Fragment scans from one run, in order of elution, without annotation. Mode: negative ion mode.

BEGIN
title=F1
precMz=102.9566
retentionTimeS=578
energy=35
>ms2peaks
50.3497 : 75
51.1677 : 100
51.6987 : 67
66.5773 : 72
69.0968 : 77
76.4594 : 68
92.8867 : 88
101.3692 : 86
END

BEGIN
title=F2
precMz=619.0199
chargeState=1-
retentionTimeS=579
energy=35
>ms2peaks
255.2333 : 18
266.9863 : 9
364.9816 : 19
384.9893 : 12
404.9964 : 10
414.9794 : 100
434.9855 : 63
454.9922 : 52
474.9978 : 29
495.0052 : 18
END

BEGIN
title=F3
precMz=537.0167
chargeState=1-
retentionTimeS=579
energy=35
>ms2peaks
61.9879 : 25
112.9851 : 16
129.9754 : 21
302.9866 : 23
322.9919 : 13
352.9826 : 88
366.9805 : 23
372.9890 : 100
392.9962 : 51
413.0013 : 35
END

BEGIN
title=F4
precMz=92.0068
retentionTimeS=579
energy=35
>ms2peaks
52.0018 : 100
54.3603 : 88
64.1669 : 87
74.7894 : 98
89.9386 : 94
END

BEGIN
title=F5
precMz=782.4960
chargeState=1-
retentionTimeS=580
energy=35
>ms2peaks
253.2173 : 100
281.2486 : 42
714.5080 : 42
END

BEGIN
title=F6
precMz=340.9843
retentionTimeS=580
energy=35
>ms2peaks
92.9954 : 25
154.9923 : 38
174.9985 : 18
183.0117 : 73
204.9894 : 36
216.9894 : 63
236.9957 : 38
254.9862 : 100
257.0033 : 14
320.9778 : 72
END

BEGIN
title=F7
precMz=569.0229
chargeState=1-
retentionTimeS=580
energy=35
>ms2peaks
61.9879 : 17
297.1528 : 12
314.9855 : 13
364.9829 : 100
378.9788 : 28
384.9890 : 56
404.9964 : 52
425.0019 : 32
445.0081 : 18
465.0144 : 11
END

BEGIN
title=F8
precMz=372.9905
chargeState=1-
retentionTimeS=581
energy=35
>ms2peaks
174.9563 : 12
216.9894 : 30
228.9895 : 40
248.9954 : 41
266.9862 : 100
269.0022 : 22
286.9925 : 26
304.9835 : 24
332.9778 : 64
352.9842 : 13
END

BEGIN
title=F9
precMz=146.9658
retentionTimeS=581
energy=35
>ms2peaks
61.9881 : 100
END

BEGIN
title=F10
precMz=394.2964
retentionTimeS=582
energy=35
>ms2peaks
61.9880 : 22
102.9485 : 86
146.9383 : 100
146.9869 : 15
180.9891 : 19
190.9285 : 66
314.9867 : 20
326.1858 : 55
330.9803 : 15
354.9800 : 24
END

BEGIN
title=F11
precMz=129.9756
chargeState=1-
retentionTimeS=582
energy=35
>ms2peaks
61.9881 : 100
END

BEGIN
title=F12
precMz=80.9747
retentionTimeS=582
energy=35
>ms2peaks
51.9501 : 89
53.9801 : 100
63.0530 : 99
64.9897 : 98
END

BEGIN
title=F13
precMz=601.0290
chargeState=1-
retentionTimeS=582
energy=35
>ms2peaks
61.9879 : 32
326.9865 : 24
340.9832 : 21
346.9930 : 19
376.9827 : 100
390.9803 : 32
396.9890 : 90
416.9949 : 72
437.0011 : 48
457.0083 : 35
END

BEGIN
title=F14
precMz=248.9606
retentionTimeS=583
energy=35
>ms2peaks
92.9195 : 5
112.9854 : 100
136.9093 : 4
END

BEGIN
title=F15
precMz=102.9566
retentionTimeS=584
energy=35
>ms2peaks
55.9045 : 100
59.0905 : 86
64.9922 : 89
100.9539 : 88
END

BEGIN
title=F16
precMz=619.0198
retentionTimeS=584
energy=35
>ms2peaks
61.9879 : 16
255.2334 : 24
364.9825 : 25
384.9892 : 13
404.9966 : 11
414.9793 : 100
434.9861 : 66
454.9928 : 62
474.9976 : 43
495.0063 : 14
END

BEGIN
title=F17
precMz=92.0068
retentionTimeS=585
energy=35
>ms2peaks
59.5655 : 77
64.9938 : 75
64.9958 : 71
66.4678 : 70
71.1494 : 70
75.4337 : 64
86.5359 : 100
END

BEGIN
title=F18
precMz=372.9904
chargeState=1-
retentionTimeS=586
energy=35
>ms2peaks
174.9554 : 9
216.9898 : 11
228.9893 : 26
248.9957 : 13
266.9859 : 35
269.0018 : 10
299.1420 : 39
304.9834 : 13
327.1729 : 100
332.9778 : 37
END

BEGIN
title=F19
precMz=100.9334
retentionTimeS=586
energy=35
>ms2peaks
52.3373 : 100
55.5528 : 93
58.4614 : 92
63.0020 : 89
74.2925 : 96
95.4154 : 88
END

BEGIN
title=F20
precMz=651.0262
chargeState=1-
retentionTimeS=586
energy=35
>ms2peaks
61.9879 : 29
174.9560 : 18
302.9868 : 15
376.9814 : 33
426.9790 : 100
446.9862 : 47
466.9925 : 41
486.9978 : 38
507.0061 : 29
527.0121 : 14
END

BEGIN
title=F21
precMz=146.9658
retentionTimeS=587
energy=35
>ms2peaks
61.9881 : 100
END

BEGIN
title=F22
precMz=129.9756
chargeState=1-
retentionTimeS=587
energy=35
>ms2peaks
61.9881 : 100
END

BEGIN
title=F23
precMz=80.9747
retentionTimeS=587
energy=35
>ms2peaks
51.5511 : 78
56.2934 : 66
77.0160 : 100
79.1693 : 83
END

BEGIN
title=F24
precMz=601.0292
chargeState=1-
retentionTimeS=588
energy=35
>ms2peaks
61.9879 : 42
125.0967 : 52
187.0974 : 56
340.9830 : 29
376.9827 : 90
390.9797 : 37
396.9890 : 100
416.9958 : 92
437.0023 : 56
457.0085 : 41
END

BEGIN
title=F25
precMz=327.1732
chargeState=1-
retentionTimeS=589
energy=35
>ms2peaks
61.9880 : 18
62.9638 : 15
78.9587 : 30
102.9485 : 45
146.9385 : 34
185.0078 : 40
191.9460 : 13
242.9863 : 30
299.1415 : 67
327.1749 : 100
END

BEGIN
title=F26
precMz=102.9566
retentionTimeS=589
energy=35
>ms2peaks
50.1037 : 89
54.9675 : 98
59.3900 : 100
64.9772 : 85
67.2943 : 92
73.9385 : 100
END

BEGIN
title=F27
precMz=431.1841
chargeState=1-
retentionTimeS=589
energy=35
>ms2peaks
92.9955 : 29
130.9833 : 29
142.9922 : 35
158.9784 : 100
180.9891 : 76
226.9662 : 53
304.9827 : 30
324.9891 : 34
330.9800 : 30
350.9871 : 33
END

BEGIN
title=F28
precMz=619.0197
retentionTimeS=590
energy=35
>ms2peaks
61.9879 : 24
227.2010 : 16
255.2328 : 63
364.9827 : 24
391.2262 : 13
414.9799 : 100
434.9868 : 68
454.9928 : 46
474.9983 : 42
495.0044 : 17
END

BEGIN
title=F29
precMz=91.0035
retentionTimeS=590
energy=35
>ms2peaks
50.0272 : 78
56.6350 : 91
57.9697 : 73
58.5616 : 83
58.6809 : 70
59.5380 : 94
60.3271 : 72
69.9754 : 100
70.4141 : 84
END

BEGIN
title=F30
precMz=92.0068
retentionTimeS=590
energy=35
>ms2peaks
53.8829 : 97
76.0122 : 100
87.4714 : 98
END

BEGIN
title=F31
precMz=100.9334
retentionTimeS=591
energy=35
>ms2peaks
64.5853 : 100
76.8566 : 89
END

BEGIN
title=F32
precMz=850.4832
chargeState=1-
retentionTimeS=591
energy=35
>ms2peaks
253.2173 : 100
281.2485 : 41
714.5081 : 41
782.4956 : 11
END

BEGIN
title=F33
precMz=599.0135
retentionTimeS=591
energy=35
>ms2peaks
61.9880 : 54
364.9833 : 33
390.9792 : 31
392.9772 : 27
410.9871 : 32
412.9836 : 42
414.9789 : 100
434.9864 : 67
454.9914 : 63
474.9986 : 31
END

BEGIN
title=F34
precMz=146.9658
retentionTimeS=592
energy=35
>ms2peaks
61.9881 : 100
END

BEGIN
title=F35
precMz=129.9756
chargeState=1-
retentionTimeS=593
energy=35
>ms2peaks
61.9881 : 100
END

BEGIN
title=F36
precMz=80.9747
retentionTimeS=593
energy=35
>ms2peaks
53.0481 : 99
56.1258 : 86
62.0619 : 100
64.6549 : 87
77.7715 : 98
END

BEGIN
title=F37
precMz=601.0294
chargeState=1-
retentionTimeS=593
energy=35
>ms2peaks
61.9879 : 32
326.9861 : 32
340.9828 : 33
376.9830 : 100
390.9804 : 47
396.9894 : 98
414.9798 : 39
416.9966 : 77
437.0024 : 73
457.0075 : 31
END

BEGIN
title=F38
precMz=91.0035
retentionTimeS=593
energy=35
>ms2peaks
56.1556 : 100
56.2603 : 85
58.1318 : 82
63.7920 : 77
69.7347 : 79
82.4801 : 86
END

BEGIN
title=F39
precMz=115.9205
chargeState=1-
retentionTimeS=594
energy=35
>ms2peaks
55.4620 : 16
61.8634 : 18
77.7661 : 20
93.4077 : 16
95.6781 : 16
97.2545 : 19
99.9256 : 100
104.9680 : 14
107.6371 : 15
115.9204 : 82
END

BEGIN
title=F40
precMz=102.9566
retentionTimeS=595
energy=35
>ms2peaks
50.9062 : 93
52.7705 : 93
67.0775 : 94
67.6233 : 98
72.3748 : 96
85.4193 : 93
87.3106 : 100
END

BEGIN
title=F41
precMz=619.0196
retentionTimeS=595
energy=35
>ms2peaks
152.9953 : 31
255.2332 : 82
266.9866 : 18
364.9831 : 27
391.2255 : 22
414.9789 : 100
434.9861 : 67
454.9915 : 61
474.9976 : 28
495.0042 : 19
END

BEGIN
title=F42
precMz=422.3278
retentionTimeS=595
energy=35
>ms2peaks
99.9901 : 24
149.0090 : 24
266.9862 : 34
278.9860 : 100
292.9825 : 26
298.9928 : 81
316.9835 : 69
318.9984 : 46
382.9744 : 39
402.9806 : 31
END

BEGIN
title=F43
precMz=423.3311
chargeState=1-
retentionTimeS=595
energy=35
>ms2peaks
227.2015 : 64
265.1662 : 27
266.9861 : 40
277.9006 : 34
278.9861 : 100
298.9923 : 88
316.9835 : 63
318.9985 : 37
342.9815 : 28
382.9751 : 48
END

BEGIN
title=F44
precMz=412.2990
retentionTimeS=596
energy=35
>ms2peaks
68.9036 : 72
77.8836 : 63
147.1682 : 61
149.8458 : 57
246.9922 : 76
256.9909 : 62
314.9050 : 62
352.9840 : 100
END

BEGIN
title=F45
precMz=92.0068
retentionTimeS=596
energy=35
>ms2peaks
51.6240 : 98
65.8449 : 82
66.6967 : 80
80.6573 : 82
84.6108 : 100
END

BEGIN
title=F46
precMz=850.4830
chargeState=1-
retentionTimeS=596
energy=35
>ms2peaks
253.2172 : 100
281.2486 : 37
714.5079 : 48
782.4954 : 11
END

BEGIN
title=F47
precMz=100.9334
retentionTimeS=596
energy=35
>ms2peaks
51.9187 : 76
56.8212 : 96
57.7611 : 83
73.0145 : 100
END

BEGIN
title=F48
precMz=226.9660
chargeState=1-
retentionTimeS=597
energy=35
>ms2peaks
70.9986 : 6
86.9934 : 10
92.9955 : 48
102.9884 : 42
125.8832 : 7
130.9834 : 100
142.9922 : 39
158.9784 : 32
162.9984 : 29
182.1144 : 7
END

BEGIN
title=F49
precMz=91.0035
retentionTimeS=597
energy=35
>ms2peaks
57.9072 : 86
65.0439 : 91
70.0124 : 100
81.9277 : 95
END

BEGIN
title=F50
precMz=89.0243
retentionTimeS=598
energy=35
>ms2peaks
50.0047 : 10
52.2918 : 12
61.6617 : 12
68.1517 : 12
68.2302 : 10
70.7453 : 16
83.8374 : 12
83.8420 : 13
84.1850 : 12
89.0241 : 100
END

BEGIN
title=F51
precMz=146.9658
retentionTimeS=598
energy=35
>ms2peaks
61.9881 : 100
END

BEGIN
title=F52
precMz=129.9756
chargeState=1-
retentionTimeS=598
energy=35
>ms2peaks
61.9881 : 100
END

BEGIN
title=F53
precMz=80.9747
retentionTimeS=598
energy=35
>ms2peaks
54.5607 : 85
58.8425 : 82
58.9865 : 77
61.6544 : 100
63.2577 : 80
64.6630 : 88
69.4056 : 74
70.7026 : 78
71.5356 : 77
END

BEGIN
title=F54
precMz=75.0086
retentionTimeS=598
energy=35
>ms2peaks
51.4196 : 34
56.1965 : 38
56.8404 : 47
58.2454 : 44
62.2066 : 44
75.0084 : 100
END

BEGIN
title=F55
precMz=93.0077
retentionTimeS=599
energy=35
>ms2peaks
56.8603 : 81
62.0205 : 92
62.3908 : 88
65.2383 : 83
67.5947 : 82
73.0641 : 83
74.6654 : 88
80.2053 : 100
89.6199 : 93
END

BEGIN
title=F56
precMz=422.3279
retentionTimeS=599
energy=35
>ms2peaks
61.9880 : 33
88.8666 : 26
158.1991 : 24
266.9862 : 48
278.9863 : 100
297.1533 : 29
298.9917 : 73
316.9834 : 41
318.9988 : 38
339.0045 : 26
END

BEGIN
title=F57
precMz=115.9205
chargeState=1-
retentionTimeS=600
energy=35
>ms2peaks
58.9252 : 14
68.0503 : 9
99.9256 : 100
115.9205 : 50
END

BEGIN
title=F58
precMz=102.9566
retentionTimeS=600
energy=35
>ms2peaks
61.4984 : 85
61.5191 : 89
65.6884 : 100
75.0348 : 90
END

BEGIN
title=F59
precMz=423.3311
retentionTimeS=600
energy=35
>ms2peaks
61.9879 : 37
96.0302 : 35
153.0578 : 38
278.9866 : 100
292.9848 : 47
298.9927 : 68
316.9834 : 40
318.9977 : 57
342.3886 : 39
382.9747 : 51
END

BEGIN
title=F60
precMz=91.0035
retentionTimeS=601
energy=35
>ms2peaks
50.0121 : 84
53.1405 : 77
53.1869 : 86
54.2824 : 87
55.1401 : 86
55.8773 : 100
56.8254 : 86
65.4524 : 92
68.5297 : 96
81.1800 : 96
END

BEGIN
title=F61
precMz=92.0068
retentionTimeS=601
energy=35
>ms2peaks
52.6440 : 100
54.2132 : 91
58.2615 : 95
64.9952 : 100
67.4750 : 98
END

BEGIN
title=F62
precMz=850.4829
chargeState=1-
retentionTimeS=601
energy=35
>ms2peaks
253.2172 : 100
281.2485 : 40
714.5079 : 49
782.4945 : 12
END

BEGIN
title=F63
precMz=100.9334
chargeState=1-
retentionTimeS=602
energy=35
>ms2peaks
50.0968 : 89
57.0409 : 79
61.0830 : 88
81.5721 : 100
END

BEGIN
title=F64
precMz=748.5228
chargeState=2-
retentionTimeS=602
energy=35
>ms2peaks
152.9955 : 15
173.5548 : 9
253.2171 : 41
254.2207 : 25
255.2335 : 42
256.2361 : 19
281.2485 : 73
282.2521 : 42
283.2660 : 10
748.5203 : 100
END

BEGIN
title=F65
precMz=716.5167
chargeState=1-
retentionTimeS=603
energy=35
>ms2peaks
140.0116 : 5
253.2173 : 100
254.2206 : 43
255.2209 : 10
281.2486 : 23
282.2520 : 19
283.2658 : 20
716.5183 : 32
END

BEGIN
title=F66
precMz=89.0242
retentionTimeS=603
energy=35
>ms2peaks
50.2011 : 11
50.5858 : 11
52.7995 : 12
53.9965 : 11
57.1520 : 12
70.7479 : 11
89.0242 : 100
END

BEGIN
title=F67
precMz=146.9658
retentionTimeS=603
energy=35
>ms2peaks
61.9881 : 100
END

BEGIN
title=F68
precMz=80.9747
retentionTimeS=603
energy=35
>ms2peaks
53.3222 : 100
55.7349 : 94
END

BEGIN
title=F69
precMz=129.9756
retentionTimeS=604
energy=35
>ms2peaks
61.9881 : 100
END

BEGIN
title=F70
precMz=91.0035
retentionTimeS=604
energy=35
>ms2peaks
53.8882 : 83
58.4966 : 100
END

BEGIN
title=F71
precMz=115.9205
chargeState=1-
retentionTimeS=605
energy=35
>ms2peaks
53.3989 : 16
63.4410 : 13
64.9473 : 14
98.3908 : 15
99.9256 : 100
103.4590 : 16
105.2901 : 14
115.9204 : 76
END

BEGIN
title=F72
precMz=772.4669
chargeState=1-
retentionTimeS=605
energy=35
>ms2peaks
253.2172 : 100
281.2486 : 44
714.5087 : 18
772.4667 : 35
END

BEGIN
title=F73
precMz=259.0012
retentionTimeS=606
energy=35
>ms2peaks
53.9815 : 12
56.9115 : 14
58.9586 : 24
61.9880 : 16
102.9486 : 100
110.8819 : 16
146.9383 : 63
154.9923 : 92
174.9984 : 50
195.0048 : 16
END

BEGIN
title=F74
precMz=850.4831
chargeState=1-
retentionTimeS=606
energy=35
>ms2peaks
112.9852 : 5
253.2173 : 100
281.2487 : 42
714.5082 : 43
782.4967 : 11
END

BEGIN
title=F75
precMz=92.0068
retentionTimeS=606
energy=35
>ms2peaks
54.7724 : 91
56.6608 : 96
58.6289 : 100
69.0617 : 98
73.1544 : 98
89.3279 : 99
END

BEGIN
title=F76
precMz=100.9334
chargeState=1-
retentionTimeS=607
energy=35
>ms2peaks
60.0885 : 100
83.8902 : 75
84.9958 : 75
98.9354 : 82
END

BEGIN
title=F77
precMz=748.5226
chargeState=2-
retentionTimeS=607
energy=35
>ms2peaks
152.9955 : 12
253.2173 : 43
254.2206 : 24
255.2335 : 32
256.2363 : 17
281.2486 : 58
282.2520 : 38
283.2651 : 10
284.2677 : 7
748.5206 : 100
END

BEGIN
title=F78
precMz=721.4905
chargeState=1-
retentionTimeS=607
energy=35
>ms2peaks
61.9880 : 5
78.9586 : 5
152.9955 : 14
171.0061 : 4
253.2172 : 56
254.2207 : 59
255.2337 : 100
256.2361 : 25
257.2393 : 6
721.4966 : 75
END

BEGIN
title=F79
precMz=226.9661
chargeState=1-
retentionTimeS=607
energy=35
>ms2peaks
62.0847 : 10
86.9933 : 11
92.9956 : 54
102.9882 : 31
114.9883 : 11
130.9834 : 100
142.9923 : 54
158.9782 : 35
162.9984 : 33
END

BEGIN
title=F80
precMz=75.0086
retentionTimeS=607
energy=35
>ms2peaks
50.1073 : 24
50.6713 : 24
61.0383 : 26
62.5035 : 32
67.5932 : 29
72.9928 : 29
75.0084 : 100
END

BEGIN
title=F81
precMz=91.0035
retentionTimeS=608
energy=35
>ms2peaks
50.3690 : 88
51.3996 : 100
53.9932 : 81
64.9447 : 82
65.9347 : 89
70.3780 : 99
END

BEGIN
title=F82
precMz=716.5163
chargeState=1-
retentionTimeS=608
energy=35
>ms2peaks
78.9588 : 4
140.0116 : 5
253.2173 : 100
254.2207 : 44
255.2233 : 10
255.2343 : 5
281.2486 : 25
282.2520 : 17
283.2659 : 18
716.5187 : 39
END

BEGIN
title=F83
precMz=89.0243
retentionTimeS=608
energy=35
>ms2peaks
52.3060 : 12
53.9856 : 12
56.7724 : 12
65.1996 : 11
86.0343 : 15
89.0242 : 100
END

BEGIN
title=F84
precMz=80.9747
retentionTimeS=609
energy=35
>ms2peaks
62.4044 : 87
72.1630 : 87
72.3752 : 75
73.1630 : 82
78.9161 : 100
END

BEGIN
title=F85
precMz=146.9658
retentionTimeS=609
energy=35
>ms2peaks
61.9881 : 100
END

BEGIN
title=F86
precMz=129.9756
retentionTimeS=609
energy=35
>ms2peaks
61.9881 : 100
END

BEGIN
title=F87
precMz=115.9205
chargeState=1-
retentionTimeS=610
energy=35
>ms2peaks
52.2671 : 13
54.2445 : 10
58.3023 : 10
77.7476 : 11
91.8425 : 10
91.9673 : 10
95.7374 : 13
99.9255 : 100
106.6791 : 11
115.9204 : 75
END

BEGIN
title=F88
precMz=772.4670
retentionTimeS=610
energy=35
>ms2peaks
140.0113 : 6
253.2171 : 100
281.2487 : 38
714.5080 : 17
772.4654 : 34
END

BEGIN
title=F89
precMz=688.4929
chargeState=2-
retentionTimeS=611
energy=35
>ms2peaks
61.9879 : 4
253.2173 : 100
255.2329 : 44
452.2798 : 5
688.4924 : 49
END

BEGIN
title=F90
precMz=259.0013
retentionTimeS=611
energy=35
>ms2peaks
58.9586 : 26
102.9486 : 100
108.9204 : 15
146.9385 : 80
154.9920 : 67
174.9984 : 71
202.1303 : 16
END

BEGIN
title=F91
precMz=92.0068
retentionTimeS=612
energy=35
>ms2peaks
52.3913 : 100
73.4923 : 97
73.6959 : 93
80.9595 : 96
END

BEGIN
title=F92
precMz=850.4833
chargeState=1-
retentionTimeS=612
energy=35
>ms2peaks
140.0118 : 4
253.2172 : 100
281.2486 : 39
714.5082 : 44
782.4944 : 11
END

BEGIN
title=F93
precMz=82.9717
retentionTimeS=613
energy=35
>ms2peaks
51.5842 : 76
59.3007 : 100
71.3574 : 99
77.9814 : 87
79.3318 : 85
END

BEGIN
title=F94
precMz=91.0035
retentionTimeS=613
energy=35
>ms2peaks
50.8715 : 83
51.5910 : 84
51.9156 : 100
63.1942 : 87
END

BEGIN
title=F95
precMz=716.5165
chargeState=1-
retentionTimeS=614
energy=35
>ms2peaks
78.9588 : 4
140.0116 : 5
253.2173 : 100
254.2206 : 45
255.2225 : 9
255.2334 : 9
281.2486 : 33
282.2520 : 18
283.2658 : 18
716.5189 : 40
END

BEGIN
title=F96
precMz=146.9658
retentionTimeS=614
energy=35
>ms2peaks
61.9881 : 100
END

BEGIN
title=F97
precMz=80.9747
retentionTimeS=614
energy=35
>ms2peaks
51.9105 : 100
53.1430 : 91
57.8210 : 93
64.9851 : 99
66.0717 : 91
76.4696 : 95
END

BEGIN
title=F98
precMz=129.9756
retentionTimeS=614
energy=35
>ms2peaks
61.9881 : 100
END

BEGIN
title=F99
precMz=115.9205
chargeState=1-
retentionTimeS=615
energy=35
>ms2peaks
74.8996 : 12
74.9078 : 14
99.9256 : 88
115.9203 : 100
END

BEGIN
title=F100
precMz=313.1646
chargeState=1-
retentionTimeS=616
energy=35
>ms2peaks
90.1168 : 5
125.1110 : 5
183.0119 : 11
184.0150 : 10
185.0075 : 49
185.0168 : 11
219.0083 : 5
227.1049 : 4
275.2677 : 4
313.1619 : 100
END

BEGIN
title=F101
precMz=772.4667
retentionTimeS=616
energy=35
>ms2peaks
253.2172 : 100
265.1479 : 5
281.2482 : 40
714.5107 : 12
772.4656 : 33
END

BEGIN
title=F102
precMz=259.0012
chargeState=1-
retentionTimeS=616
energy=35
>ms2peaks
66.0811 : 11
68.8999 : 11
85.9202 : 10
102.9486 : 60
146.9382 : 36
154.9923 : 100
174.9985 : 34
214.8266 : 12
END

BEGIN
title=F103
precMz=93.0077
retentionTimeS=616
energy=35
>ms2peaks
61.2599 : 74
70.6211 : 92
71.9628 : 100
80.4996 : 71
END

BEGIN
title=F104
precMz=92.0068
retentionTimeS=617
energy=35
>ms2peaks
51.3545 : 100
56.5465 : 92
56.8703 : 100
72.9845 : 99
77.9028 : 90
82.2138 : 92
83.7383 : 84
END

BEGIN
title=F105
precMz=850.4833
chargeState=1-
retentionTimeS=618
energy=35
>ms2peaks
112.9853 : 5
253.2172 : 100
265.1479 : 8
281.2484 : 40
478.2949 : 5
714.5073 : 52
782.4954 : 15
END

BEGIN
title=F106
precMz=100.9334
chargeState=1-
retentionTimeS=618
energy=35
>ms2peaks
52.5026 : 87
52.8271 : 88
57.0666 : 85
67.6046 : 92
92.3462 : 94
95.5057 : 100
END

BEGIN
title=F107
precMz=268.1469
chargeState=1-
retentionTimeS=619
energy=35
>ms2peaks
96.9599 : 8
98.9557 : 100
268.1458 : 57
END

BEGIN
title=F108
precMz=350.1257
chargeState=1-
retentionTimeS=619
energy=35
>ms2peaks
61.9880 : 6
96.9598 : 44
265.1478 : 100
266.1511 : 5
350.1259 : 5
END

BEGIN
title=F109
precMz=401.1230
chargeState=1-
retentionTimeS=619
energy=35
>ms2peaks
96.9599 : 25
265.1479 : 100
266.1509 : 5
333.1352 : 5
END

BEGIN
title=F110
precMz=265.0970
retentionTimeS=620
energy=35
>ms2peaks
96.9600 : 100
END

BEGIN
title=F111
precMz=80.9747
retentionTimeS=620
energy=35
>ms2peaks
56.8823 : 90
59.4714 : 84
65.7435 : 100
69.5177 : 80
END

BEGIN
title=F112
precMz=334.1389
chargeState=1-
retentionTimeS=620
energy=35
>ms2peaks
96.9599 : 61
265.1479 : 34
266.1513 : 100
267.1425 : 8
END

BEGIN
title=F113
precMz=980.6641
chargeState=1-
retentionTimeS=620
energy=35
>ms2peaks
96.9598 : 21
265.1479 : 100
END

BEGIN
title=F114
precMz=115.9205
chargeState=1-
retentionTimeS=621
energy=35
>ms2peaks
55.5499 : 12
62.7457 : 11
76.4707 : 14
81.7795 : 12
87.8039 : 12
99.9255 : 100
100.5906 : 12
109.4663 : 12
115.9205 : 82
END

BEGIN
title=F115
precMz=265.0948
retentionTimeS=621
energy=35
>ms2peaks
96.9599 : 100
END

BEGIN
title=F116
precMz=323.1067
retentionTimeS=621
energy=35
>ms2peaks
81.9141 : 5
96.9598 : 58
154.9917 : 5
178.9924 : 10
198.9985 : 12
216.9893 : 7
219.0047 : 9
265.1477 : 100
266.1514 : 5
282.9821 : 9
END

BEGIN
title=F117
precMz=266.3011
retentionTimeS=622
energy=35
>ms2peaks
96.9599 : 100
97.9590 : 6
98.9556 : 28
98.9639 : 5
END

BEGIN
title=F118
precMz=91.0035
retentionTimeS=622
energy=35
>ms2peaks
52.5956 : 100
63.0034 : 79
63.9672 : 100
69.5324 : 85
83.6434 : 88
85.8658 : 91
86.4298 : 81
END

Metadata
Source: Vibrio cholerae
Acquired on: Thermo Fusion Orbitrap
Study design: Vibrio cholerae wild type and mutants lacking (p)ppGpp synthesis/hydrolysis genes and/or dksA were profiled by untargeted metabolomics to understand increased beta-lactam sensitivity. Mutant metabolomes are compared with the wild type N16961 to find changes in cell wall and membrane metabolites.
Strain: N16961 background
Method: rp neg
Material: bacterial cells
Genotype: wild type
This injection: sample source: Bacterial origin
Title: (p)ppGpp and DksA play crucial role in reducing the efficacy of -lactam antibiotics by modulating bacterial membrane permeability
